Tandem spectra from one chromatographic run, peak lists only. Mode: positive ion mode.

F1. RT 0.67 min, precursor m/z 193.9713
50-100%: 56.965	74.931	170.956 | 20-50%: 70.981	97.991	130.017	134.887	152.945	188.966 | 5-20%: 88.991	107.002	110.976	112.007	116.002	128.986	129.990	134.019	134.979	136.007	146.997	148.000	152.897

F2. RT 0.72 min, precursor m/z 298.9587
50-100%: 80.948	135.003 | 5-20%: 101.003	144.988	164.931	205.009	226.938	239.014	241.030	243.967	267.041	280.993	298.959 | 0-5%: 62.982	82.945	104.992	148.035	156.987	162.998	180.905	223.019	239.043

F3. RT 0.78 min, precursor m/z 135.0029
50-100%: 84.960	135.003 | 5-20%: 62.982	102.970	107.086	120.981 | 0-5%: 50.020	56.965	57.034	67.981	73.029	73.065	86.111	87.100	91.054	93.037	93.070	116.005

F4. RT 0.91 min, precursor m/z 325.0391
50-100%: 174.014 | 20-50%: 207.024 | 5-20%: 97.028	135.003	325.038 | 0-5%: 62.982	80.948	85.028	142.948	146.839	184.980	195.997	212.064	224.973	316.110

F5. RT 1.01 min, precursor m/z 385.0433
50-100%: 241.000	259.010	313.021 | 5-20%: 70.066	164.930	168.979	186.990	207.025	222.997	225.171	240.976	331.032	385.041 | 0-5%: 60.023	65.890	100.040	112.086	165.849	177.184	183.150	260.744	308.674

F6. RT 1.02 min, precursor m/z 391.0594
50-100%: 207.024 | 20-50%: 135.003 | 5-20%: 319.038	391.059 | 0-5%: 62.982	86.097	149.024	174.996	229.007	247.018

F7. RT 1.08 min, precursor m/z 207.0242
50-100%: 120.081	135.003 | 20-50%: 166.087 | 5-20%: 207.024 | 0-5%: 62.982	103.054	131.049	149.060	166.048

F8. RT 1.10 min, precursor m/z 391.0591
50-100%: 207.024 | 20-50%: 135.003 | 5-20%: 149.024	319.038 | 0-5%: 71.086	86.097	174.996	247.017	391.059

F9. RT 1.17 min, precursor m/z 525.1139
50-100%: 237.028	291.039 | 20-50%: 191.023	219.018	309.050	363.061 | 5-20%: 146.996	165.008	173.012	201.007	209.033	217.040	255.038	263.044 | 0-5%: 91.887	100.991	163.202	204.182	245.034	248.136	273.030	445.690

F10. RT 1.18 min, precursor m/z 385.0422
50-100%: 241.000	259.011	313.021 | 5-20%: 70.066	168.979	186.989	209.892	222.998	331.032 | 0-5%: 196.965	346.945

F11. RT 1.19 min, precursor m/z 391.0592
50-100%: 135.003	207.024 | 5-20%: 319.038 | 0-5%: 62.982	149.024	174.996	247.016	391.060

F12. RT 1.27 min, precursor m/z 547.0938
50-100%: 241.000	259.010	313.021	385.042 | 20-50%: 331.032 | 5-20%: 168.979	277.021 | 0-5%: 63.041	80.908	109.896	186.989	313.049	385.089	400.911	457.215	530.784

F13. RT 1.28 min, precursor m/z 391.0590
50-100%: 135.003	207.024 | 5-20%: 149.024	174.996	319.038 | 0-5%: 91.889	227.011	247.018	391.058

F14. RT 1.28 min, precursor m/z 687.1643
50-100%: 237.028	291.039	363.060 | 20-50%: 191.023	219.018	263.043	309.050 | 5-20%: 173.013	209.033	217.039	255.037	281.054	327.856

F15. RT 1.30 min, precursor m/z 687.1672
50-100%: 237.028	291.039	363.060 | 20-50%: 191.023	219.018	263.045	309.050 | 5-20%: 91.889	173.012	209.034	217.039	245.033	255.038	291.069	296.847 | 0-5%: 74.085	165.007	194.128	291.008	395.279

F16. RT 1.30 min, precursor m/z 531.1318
50-100%: 207.024 | 20-50%: 135.003 | 5-20%: 170.977	205.029	215.004	225.037	241.019	242.999	243.033	315.019 | 0-5%: 100.119	347.227

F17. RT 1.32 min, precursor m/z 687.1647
50-100%: 237.028	291.039	363.060 | 20-50%: 191.023	219.018	309.049 | 5-20%: 173.012	217.038	255.040	263.045 | 0-5%: 146.997	201.007	209.034	221.162	245.033	273.029	273.061

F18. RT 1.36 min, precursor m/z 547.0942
50-100%: 241.000	259.010	313.021 | 20-50%: 331.032	385.042 | 5-20%: 277.022 | 0-5%: 91.890	120.916	168.978	186.990	259.038	285.025	385.089	471.829

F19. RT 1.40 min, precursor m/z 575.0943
50-100%: 207.024 | 20-50%: 135.003	391.059 | 5-20%: 319.039 | 0-5%: 161.982	341.021	394.466	396.310

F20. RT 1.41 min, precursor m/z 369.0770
50-100%: 135.003	207.024 | 5-20%: 179.030	205.029	225.036 | 0-5%: 54.895	220.220	223.040	243.031	326.085

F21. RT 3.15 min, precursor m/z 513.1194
50-100%: 207.024	279.046 | 20-50%: 135.003 | 0-5%: 52.971	179.030	205.029	381.227	397.985	481.042

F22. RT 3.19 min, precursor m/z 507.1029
50-100%: 291.039	363.061	435.083 | 20-50%: 173.013	191.023	237.028	263.045	309.048	345.051 | 5-20%: 83.924	86.929	100.992	165.008	209.035	217.039	219.018	245.034	273.029	364.752 | 0-5%: 81.941

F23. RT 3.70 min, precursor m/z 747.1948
50-100%: 207.024	279.046 | 5-20%: 135.003 | 0-5%: 52.942	153.839	210.863	242.926	299.940

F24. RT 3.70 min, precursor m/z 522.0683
50-100%: 233.982 | 20-50%: 278.009	306.005 | 5-20%: 177.993	205.988	217.988	251.993	378.025 | 0-5%: 54.074	93.019	152.033	205.003	233.958	235.998	262.015	345.022	438.163

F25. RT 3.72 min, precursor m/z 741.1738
50-100%: 291.040	363.060	435.082 | 20-50%: 191.023	217.039	237.029	263.045	309.050	345.050	507.102 | 5-20%: 173.013	219.019	245.034	273.030	382.100 | 0-5%: 93.129	281.059	289.024

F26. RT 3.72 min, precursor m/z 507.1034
50-100%: 291.039	363.061 | 20-50%: 191.023	217.039	237.029	263.044	309.050	345.050	435.082 | 5-20%: 100.991	165.007	173.012	209.035	219.018	245.033	273.029 | 0-5%: 146.997	201.007	281.056	282.035	291.006	507.101

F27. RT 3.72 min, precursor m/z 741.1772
50-100%: 291.039	345.051	363.061	435.081	507.103 | 20-50%: 191.023	263.045	309.049 | 5-20%: 91.889	173.013	217.039	219.019	237.028	245.033	273.029 | 0-5%: 94.873	132.833	317.057

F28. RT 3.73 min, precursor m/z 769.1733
50-100%: 207.024	279.046 | 5-20%: 135.003	257.063	391.059	463.082	535.100 | 0-5%: 52.947	108.026	110.870	130.045	197.994	301.074	319.038

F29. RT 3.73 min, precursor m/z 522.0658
50-100%: 233.982 | 20-50%: 278.009	306.003 | 5-20%: 177.993	205.987	251.993	378.025 | 0-5%: 67.994	133.966	189.992	217.988	234.007	235.998	262.014	275.009	283.100

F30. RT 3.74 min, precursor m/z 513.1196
50-100%: 207.024	279.046 | 20-50%: 135.003 | 0-5%: 120.081	179.030	205.029	225.036	249.056	277.051	349.071

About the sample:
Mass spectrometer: Q Exactive
Study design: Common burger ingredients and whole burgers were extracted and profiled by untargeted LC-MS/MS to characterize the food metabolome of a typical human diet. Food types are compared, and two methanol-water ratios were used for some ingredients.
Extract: methanol-water 1:1
Method: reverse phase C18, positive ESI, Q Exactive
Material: Pickles
Data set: Burger ingredients common human diet
